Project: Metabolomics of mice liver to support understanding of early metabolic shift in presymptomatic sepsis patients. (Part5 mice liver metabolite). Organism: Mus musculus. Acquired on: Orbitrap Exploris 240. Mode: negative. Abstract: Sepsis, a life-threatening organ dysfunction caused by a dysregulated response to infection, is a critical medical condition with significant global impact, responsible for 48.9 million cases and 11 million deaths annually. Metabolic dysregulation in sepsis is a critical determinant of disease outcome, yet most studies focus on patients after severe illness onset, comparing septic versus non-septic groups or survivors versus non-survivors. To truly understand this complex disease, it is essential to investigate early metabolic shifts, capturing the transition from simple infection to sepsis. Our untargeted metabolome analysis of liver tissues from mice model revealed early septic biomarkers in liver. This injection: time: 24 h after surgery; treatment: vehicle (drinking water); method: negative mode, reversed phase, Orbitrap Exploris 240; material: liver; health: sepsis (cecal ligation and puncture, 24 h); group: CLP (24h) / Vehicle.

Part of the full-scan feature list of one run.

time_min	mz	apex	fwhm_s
7.07	497.335	4.4e4	4
7.07	510.311	3.7e4	3
7.08	410.189	1.4e5	3
7.08	437.208	1.2e5	3
7.08	433.195	6.1e4	3
7.08	112.988	5.9e4	5
7.08	412.186	4.8e4	3
7.09	609.235	1.6e5	3
7.09	723.229	1.6e5	3
7.09	825.420	1.5e5	3
7.09	645.212	1.1e5	3
7.09	230.986	1.1e5	3
7.09	672.231	1.0e5	3
7.09	255.088	7.8e4	3
7.09	655.241	5.9e4	3
7.11	261.134	2.0e5	3
7.11	227.093	1.9e5	3
7.11	585.258	1.7e5	3
7.12	488.252	6.4e4	5
7.12	133.907	5.3e4	9
7.13	312.851	4.4e4	18
7.13	541.285	3.8e4	3
7.14	303.139	5.3e4	3
7.14	213.015	5.1e4	5
7.14	102.934	5.1e4	15
7.15	178.880	5.2e4	10
7.16	372.214	6.7e4	3
7.16	498.330	4.0e4	3
7.17	419.251	1.9e5	3
7.17	392.232	1.6e5	3
7.17	376.224	1.1e5	3
7.17	552.214	1.0e5	3
7.17	666.207	9.3e4	3
7.17	485.223	6.8e4	3
7.17	415.238	5.8e4	3
7.17	394.229	4.9e4	3
7.18	195.103	6.9e4	3
7.18	398.191	6.6e4	3
7.18	151.113	4.7e4	3
7.18	347.194	3.4e4	3
7.19	152.978	5.7e4	71
7.24	183.005	1.3e5	3
7.24	167.108	7.8e4	3
7.24	294.982	6.2e4	3
7.25	185.082	1.4e5	4
7.26	611.414	1.9e5	3
7.26	390.240	1.1e5	3
7.26	249.032	1.0e5	3
7.26	301.931	7.9e4	3
7.26	142.914	5.3e4	23
7.27	299.935	1.9e5	3
7.28	241.039	2.0e5	3
7.28	125.097	1.3e5	3
7.28	332.020	1.1e5	3
7.28	329.927	9.9e4	3
7.28	209.079	7.9e4	3
7.28	224.027	7.4e4	3
7.28	287.023	7.2e4	3
7.28	276.994	5.7e4	3
7.28	321.991	5.5e4	3
7.28	299.096	5.4e4	4
7.28	328.026	5.2e4	3
7.28	84.991	4.1e4	79
7.28	270.020	4.1e4	3
7.29	331.924	4.3e4	3
7.30	155.071	6.2e4	3
7.30	75.009	4.0e4	126
7.32	255.070	7.3e4	3
7.32	338.023	7.1e4	3
7.33	348.051	1.4e5	3
7.33	271.166	7.1e4	4
7.33	275.150	3.8e4	3
7.34	145.087	7.7e4	3
7.35	734.410	3.5e4	3
7.36	303.145	8.2e4	3
7.36	231.124	7.0e4	3
7.36	258.171	3.4e4	3
7.37	102.934	4.8e4	3
7.38	465.182	2.0e5	3
7.38	579.175	1.3e5	3
7.38	357.197	9.9e4	3
7.38	255.062	9.7e4	3
7.38	501.159	9.7e4	3
7.38	371.255	9.3e4	3
7.38	528.178	8.1e4	3
7.40	625.430	2.5e5	3
7.40	671.435	1.6e5	3
7.40	241.039	1.3e5	3
7.40	385.961	1.2e5	3
7.40	661.407	9.5e4	3
7.40	739.423	8.9e4	3
7.40	434.233	8.9e4	3
7.40	224.027	8.2e4	3
7.40	688.426	6.9e4	3
7.40	241.073	5.4e4	3
7.40	225.025	4.7e4	5
7.40	271.119	4.2e4	3
7.41	231.160	3.4e4	5
7.41	273.134	3.3e4	5
7.43	485.281	2.0e5	3
7.43	521.258	1.8e5	3
7.43	548.276	1.5e5	3
7.43	554.393	7.0e4	3
7.43	523.254	6.1e4	3
7.43	544.264	5.9e4	3
7.44	210.077	6.6e4	3
7.44	251.129	5.4e4	3
7.45	243.172	5.1e4	3
7.45	102.934	4.8e4	7
7.45	313.112	3.4e4	3
7.46	299.027	1.5e5	3
7.46	239.990	4.4e4	3
7.46	403.197	4.1e4	5
7.46	317.208	3.9e4	3
7.46	257.140	3.6e4	5
7.47	416.277	1.0e5	3
7.47	370.271	6.0e4	3
7.48	271.166	4.2e4	3
7.49	165.979	2.0e5	3
7.49	159.103	3.7e4	3
7.49	112.989	3.7e4	9
7.51	168.103	6.7e4	3
7.51	289.166	3.4e4	3
7.51	285.182	3.4e4	3
7.53	435.958	6.4e4	3
7.54	185.118	1.2e5	3
7.54	269.085	6.3e4	3
7.55	294.065	6.6e4	3
7.55	188.951	6.3e4	3
7.55	102.934	5.6e4	5
7.57	417.213	7.8e4	3
7.58	250.976	2.3e5	3
7.58	134.987	1.3e5	3
7.59	345.155	1.3e5	3
7.59	152.035	7.5e4	3
7.59	287.150	6.7e4	4
7.59	536.084	4.1e4	3
7.61	159.103	4.8e4	3
7.61	223.902	4.4e4	9
7.63	251.096	5.2e4	3
7.64	221.082	8.5e4	3
7.65	239.129	4.3e4	4
7.66	325.166	4.2e4	5
7.67	413.192	6.7e4	3
7.67	403.954	6.7e4	9
7.67	442.167	3.4e4	26
7.68	431.229	2.0e5	4
7.69	329.086	1.4e5	3
7.70	415.234	4.3e4	3
7.71	283.101	5.8e4	3
7.72	199.134	1.6e5	4
7.72	387.099	1.5e5	3
7.72	173.118	7.8e4	4
7.73	281.027	1.6e5	3
7.73	298.047	1.1e5	3
7.73	299.044	9.5e4	3
7.73	249.113	9.0e4	4
7.73	315.058	6.4e4	3
7.73	102.934	5.9e4	10
7.73	411.979	4.9e4	3
7.73	227.129	4.3e4	5
7.75	440.041	4.6e4	3
7.75	616.768	3.4e4	39
7.76	416.207	1.1e5	3
7.76	348.220	6.5e4	3
7.76	223.901	5.4e4	11
7.76	141.936	3.8e4	24
7.77	147.947	4.4e4	10
7.77	327.164	3.6e4	4
7.79	459.980	1.5e5	3
7.79	462.878	1.1e5	73
7.79	253.145	8.9e4	3
7.79	411.881	6.3e4	74
7.79	539.825	4.2e4	19
7.80	396.891	8.1e4	80
7.80	452.849	3.8e4	3
7.80	166.051	3.4e4	5
7.80	541.824	3.4e4	25
7.81	474.835	1.4e5	85
7.81	384.935	7.1e4	30
7.81	102.934	6.4e4	5
7.81	666.841	4.6e4	9
7.81	339.164	4.6e4	4
7.81	678.797	3.3e4	7
7.82	381.987	2.2e5	3
7.82	451.970	1.5e5	3
7.82	371.958	1.1e5	3
7.82	355.029	7.8e4	2
7.82	470.838	7.8e4	57
7.82	427.989	7.5e4	3
7.82	476.831	6.2e4	46
7.82	582.881	3.8e4	40
7.83	756.740	4.8e4	21
7.84	476.777	1.8e5	94
7.84	576.862	3.4e4	21
7.86	608.809	1.2e5	79
7.86	229.145	1.1e5	3
7.86	315.229	7.1e4	3
7.86	447.134	6.3e4	3
7.86	219.951	6.3e4	18
7.86	265.148	3.9e4	25
7.86	340.203	3.3e4	5
7.87	102.933	6.5e4	5
7.87	474.781	4.7e4	78
7.87	160.976	3.8e4	25
7.87	130.984	3.4e4	21
7.88	129.976	1.0e5	79
7.88	598.854	5.4e4	78
7.88	530.793	5.3e4	14
7.89	601.762	6.4e4	47
7.89	325.907	4.3e4	52
7.89	204.897	3.8e4	41
7.90	315.182	8.7e4	3
7.90	223.902	7.7e4	7
7.90	586.818	5.3e4	9
7.90	464.803	4.3e4	74
7.90	426.829	3.7e4	49
7.91	437.241	4.6e4	3
7.91	341.179	4.4e4	7
7.91	102.957	3.8e4	77
7.92	686.752	9.3e4	78
7.92	294.954	5.4e4	74
7.92	666.842	3.4e4	7
7.93	83.931	3.5e4	10
7.94	540.822	2.4e5	81
7.94	316.948	1.1e5	78
7.94	452.923	4.9e4	78
7.94	172.894	4.7e4	66
7.94	318.798	4.5e4	37
7.95	471.837	6.8e4	62
7.95	327.831	4.1e4	43
7.95	520.911	3.7e4	37
7.96	428.070	1.8e5	3
7.96	438.099	1.6e5	3
7.96	418.041	9.1e4	3
7.96	407.169	8.1e4	3
7.96	223.134	7.6e4	3
7.96	102.934	6.7e4	4
7.96	211.134	4.7e4	3
7.96	309.173	4.4e4	16
7.98	239.067	1.0e5	3
7.98	180.067	6.6e4	3
7.98	744.784	3.8e4	17
7.98	178.904	3.6e4	39
7.99	226.966	8.2e4	83
7.99	223.901	8.2e4	12
7.99	571.321	5.6e4	3
7.99	619.767	5.2e4	75
7.99	324.881	5.1e4	72
7.99	610.810	4.9e4	74
7.99	250.884	4.6e4	67
7.99	617.768	3.7e4	41
7.99	678.798	3.6e4	8
8.00	435.206	8.7e4	3
8.00	676.797	8.2e4	67
8.00	604.792	4.5e4	61
8.00	860.678	3.5e4	10
8.02	195.139	9.3e4	3
8.02	155.897	4.7e4	67
8.02	690.750	3.5e4	37
8.03	473.996	1.2e5	7
8.03	437.222	4.1e4	5
8.04	194.082	9.6e4	3
8.04	373.954	5.9e4	3
8.04	463.967	5.1e4	7
8.05	429.988	1.8e5	3
8.05	243.160	1.6e5	3
8.05	143.932	4.2e4	61
8.05	489.825	4.2e4	64
8.05	117.000	4.0e4	10
8.06	330.899	3.8e4	47
8.07	328.827	1.2e5	75
8.07	622.707	7.9e4	32
8.07	204.018	5.6e4	48
8.07	393.894	4.8e4	58
8.07	654.806	4.4e4	32
8.07	539.825	3.5e4	12
8.08	303.913	1.3e5	46
8.08	601.323	1.2e5	3
8.08	624.755	4.1e4	37
8.08	487.994	4.0e4	6
8.08	624.707	3.9e4	26
8.10	127.942	4.6e4	65
8.11	344.038	1.4e5	3
8.11	334.010	1.3e5	3
8.11	362.049	1.0e5	3
8.11	542.822	8.4e4	79
8.11	458.862	5.0e4	32
8.11	544.819	4.5e4	49
8.12	227.165	1.4e5	3
8.12	346.054	1.1e5	4
8.12	336.026	8.6e4	4
8.12	394.085	8.2e4	3
8.12	514.894	5.3e4	47
8.12	404.114	5.1e4	3
8.13	411.305	7.4e4	3
8.13	556.817	4.3e4	45
8.13	756.741	3.7e4	25
8.14	473.836	7.8e4	78
8.14	457.311	6.1e4	3
8.14	160.893	4.0e4	33
8.14	104.929	3.6e4	78
8.14	216.870	3.3e4	22
8.15	223.901	8.4e4	12
8.15	524.775	3.9e4	7
8.15	346.864	3.7e4	41
8.16	316.875	8.2e4	88
8.16	238.858	4.5e4	64
8.16	295.882	4.1e4	43
8.17	530.866	6.3e4	49
8.17	189.858	6.1e4	62
8.17	431.184	5.1e4	3
8.17	556.764	4.9e4	76
8.17	517.779	3.5e4	53
8.17	394.818	3.4e4	41
8.18	353.849	6.7e4	35
8.18	295.138	4.2e4	7
8.18	576.862	3.9e4	7
8.18	398.887	3.6e4	46
8.18	149.004	3.4e4	39
8.19	534.781	5.7e4	76
8.19	747.692	5.0e4	18
8.21	290.890	4.1e4	14
8.21	305.870	3.7e4	16
8.22	362.941	5.0e4	68
8.22	673.742	4.0e4	4
8.22	669.749	3.6e4	66
8.22	667.704	3.4e4	9
8.23	384.861	8.7e4	58
8.23	175.962	4.3e4	61
8.23	437.222	3.8e4	4
8.23	541.824	3.6e4	13
8.24	114.949	3.4e4	14
8.25	328.904	8.0e4	78
8.25	342.854	4.5e4	21
8.25	657.749	4.4e4	70
8.26	186.904	1.1e5	16
8.26	230.843	9.6e4	53
8.26	216.864	7.9e4	45
8.26	191.860	6.7e4	46
8.26	241.914	6.2e4	7
8.26	121.905	4.3e4	32
8.27	470.979	1.7e5	3
8.27	119.908	1.6e5	26
8.27	456.006	1.0e5	3
8.27	163.847	1.0e5	48
8.27	525.989	9.9e4	3
8.27	223.901	9.7e4	10
8.27	219.951	9.3e4	30
8.27	212.911	6.2e4	4
8.27	145.923	5.7e4	11
8.27	237.873	5.3e4	43
8.27	183.856	4.8e4	16
8.27	165.844	4.2e4	34
8.27	158.939	4.0e4	22
8.27	83.931	4.0e4	7
8.27	256.921	3.4e4	20
8.27	324.908	3.4e4	30
8.28	198.932	5.1e4	32
8.28	508.875	5.1e4	45
8.30	102.934	8.6e4	5
8.30	216.883	7.5e4	60
8.30	480.811	4.3e4	44
8.30	187.889	3.6e4	47
8.32	462.805	9.2e4	96
8.32	297.827	8.0e4	60
8.32	688.753	6.5e4	73
8.32	724.703	6.3e4	39
8.32	219.845	5.4e4	45
8.32	152.978	4.4e4	12
8.32	178.904	3.6e4	30
8.32	263.866	3.6e4	42
8.33	87.925	3.6e4	30
8.33	530.792	3.6e4	16
8.33	84.991	3.3e4	14
8.35	505.801	4.4e4	56
8.35	221.842	4.0e4	9
8.35	576.862	3.8e4	28
8.35	214.926	3.8e4	16
8.35	227.901	3.7e4	62
8.35	678.796	3.4e4	14
8.36	158.908	2.2e5	59
8.36	223.901	9.4e4	9
8.36	220.896	9.2e4	60
8.36	191.932	4.8e4	29
8.36	486.786	4.5e4	72
8.36	594.838	3.4e4	8
8.36	186.934	3.4e4	56
8.37	185.845	1.4e5	60
8.37	195.874	9.1e4	31
8.37	245.887	7.4e4	36
8.37	274.960	3.8e4	15
8.37	117.000	3.6e4	36
8.38	178.978	1.9e5	58
8.38	102.933	6.0e4	4
8.38	523.774	5.0e4	49
8.38	178.911	4.9e4	47
8.38	314.848	3.7e4	24
8.38	426.829	3.6e4	11
8.38	392.894	3.4e4	18
